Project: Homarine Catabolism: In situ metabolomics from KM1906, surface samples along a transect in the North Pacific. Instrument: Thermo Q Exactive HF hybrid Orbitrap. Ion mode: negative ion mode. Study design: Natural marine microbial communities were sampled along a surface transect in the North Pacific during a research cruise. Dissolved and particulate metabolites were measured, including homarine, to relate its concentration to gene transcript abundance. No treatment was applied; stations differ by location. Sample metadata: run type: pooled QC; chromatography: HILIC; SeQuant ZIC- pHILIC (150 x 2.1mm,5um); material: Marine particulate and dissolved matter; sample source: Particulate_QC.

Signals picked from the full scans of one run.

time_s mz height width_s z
3 197.015 2.1e5 4 -
4 208.044 3.8e5 4 -
4 211.277 3.1e5 4 -
4 212.877 3.1e5 7 -
4 185.010 2.7e5 7 -
4 135.035 2.0e5 4 -
6 134.035 4.1e5 3 -
6 131.035 3.6e5 4 -
6 121.051 3.4e5 4 -
6 65.997 3.3e5 3 -
6 105.045 3.2e5 7 -
6 98.024 3.1e5 7 -
6 159.067 3.0e5 3 -
6 120.056 3.0e5 7 -
6 123.055 2.8e5 4 -
6 124.051 2.5e5 4 -
6 171.067 2.5e5 6 -
6 107.024 2.4e5 3 -
6 175.062 2.2e5 5 -
6 133.051 2.1e5 4 -
7 100.985 2.3e5 6 -
7 165.019 1.9e5 7 -
7 115.003 1.7e5 10 -
7 96.056 1.3e5 9 -
7 88.003 1.0e5 7 -
8 254.013 8.8e4 15 -
9 129.091 2.3e5 55 -
10 146.965 3.7e5 4 -
10 209.949 1.7e5 4 -
10 114.935 1.6e5 13 -
11 117.091 2.3e5 57 -
12 82.040 3.9e5 5 -
12 92.024 3.5e5 5 -
12 336.328 3.0e5 128 -
12 215.083 7.3e4 7 -
13 272.884 2.5e5 34 -
14 91.021 3.4e5 77 -
14 117.018 1.5e5 17 -
14 199.007 9.1e4 83 -
14 100.039 8.4e4 7 -
14 146.024 7.7e4 77 -
15 313.931 2.8e5 37 -
15 107.049 8.5e4 8 -
16 221.154 8.8e4 28 -
17 61.017 2.9e5 14 -
17 195.906 1.0e5 29 -
17 337.331 9.4e4 24 -
18 212.240 2.4e5 17 -
18 171.102 8.7e4 8 -
20 227.133 1.2e5 5 -
20 88.003 6.4e4 16 -
21 143.071 8.1e4 10 -
23 152.035 7.0e4 10 -
23 158.126 6.9e4 16 -
24 269.249 8.5e4 38 -
24 215.083 6.9e4 11 -
24 94.029 6.7e4 7 -
25 114.935 1.5e5 19 -
25 80.011 7.4e4 14 -
25 164.035 6.2e4 28 -
25 206.163 1.2e5 111 -
25 292.192 9.5e4 9 -
25 250.145 5.9e4 6 -
26 188.092 5.6e4 9 -
27 157.086 7.3e4 19 -
28 227.128 1.3e5 14 -
28 276.932 8.9e4 11 -
28 560.876 5.8e4 14 -
28 79.956 4.6e4 7 -
29 95.024 7.0e4 9 -
30 235.121 2.8e5 128 -
30 111.936 1.0e5 53 -
30 241.218 8.2e4 33 -
31 474.286 9.0e4 7 -
31 326.188 6.9e4 15 -
31 233.155 5.6e4 10 -
33 227.124 1.2e5 7 -
34 61.001 2.2e5 36 -
34 68.013 1.3e5 10 -
34 92.024 1.2e5 13 -
34 65.997 7.7e4 10 -
34 61.036 6.9e4 11 -
34 143.071 6.2e4 8 -
34 114.018 5.4e4 10 -
34 159.066 4.5e4 6 -
35 151.039 7.4e4 31 -
36 74.993 2.2e5 15 -
36 95.028 7.1e4 24 -
36 94.931 5.7e4 25 -
37 339.904 6.7e4 10 -
37 100.039 5.6e4 28 -
38 158.126 5.3e4 10 -
39 140.965 6.0e4 16 -
39 68.013 5.9e4 13 -
39 185.154 5.7e4 7 -
40 61.998 1.6e5 53 -
40 114.935 1.6e5 11 -
40 165.019 8.2e4 23 -
41 109.941 2.1e5 113 -
41 212.240 1.2e5 9 -
